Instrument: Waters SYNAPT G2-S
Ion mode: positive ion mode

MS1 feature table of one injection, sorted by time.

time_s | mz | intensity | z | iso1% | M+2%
10 | 359.236 | 1.6e2 | - | - | -
11 | 169.133 | 3.7e2 | - | - | -
11 | 715.155 | 1.8e2 | - | - | -
11 | 538.158 | 1.3e2 | - | - | -
11 | 392.245 | 1.3e2 | - | - | -
13 | 762.203 | 1.3e2 | - | - | -
14 | 834.247 | 2.5e2 | - | - | -
14 | 354.280 | 2.0e2 | - | - | -
14 | 240.984 | 1.7e2 | - | - | -
14 | 112.112 | 1.2e2 | - | - | -
15 | 705.126 | 1.3e2 | - | - | -
15 | 146.165 | 1.2e2 | - | - | -
16 | 359.239 | 2.7e2 | - | - | -
16 | 346.309 | 1.5e2 | - | - | -
17 | 686.208 | 2.6e2 | - | - | -
17 | 338.970 | 1.6e2 | - | - | -
17 | 262.978 | 1.4e2 | - | - | -
17 | 271.166 | 1.4e2 | - | - | -
18 | 836.233 | 1.6e2 | - | - | -
18 | 100.076 | 1.2e2 | - | - | -
19 | 159.008 | 2.8e2 | - | - | -
20 | 139.915 | 4.0e2 | - | - | -
21 | 368.422 | 1.7e2 | - | - | -
22 | 389.396 | 1.6e2 | - | - | -
22 | 194.118 | 1.4e2 | - | - | -
23 | 399.247 | 1.8e2 | - | - | -
23 | 327.379 | 1.7e2 | - | - | -
23 | 279.279 | 1.5e2 | - | - | -
23 | 176.876 | 1.4e2 | - | - | -
23 | 702.529 | 1.2e2 | - | - | -
25 | 761.211 | 3.9e2 | - | - | -
25 | 459.468 | 3.8e2 | - | - | -
26 | 752.240 | 2.4e2 | - | - | -
26 | 281.088 | 1.6e2 | - | - | -
28 | 247.165 | 2.1e2 | - | - | -
28 | 663.455 | 1.7e2 | - | - | -
28 | 614.480 | 1.2e2 | - | - | -
29 | 693.176 | 4.0e2 | - | - | -
29 | 160.901 | 1.5e2 | - | - | -
30 | 832.222 | 2.8e2 | - | - | -
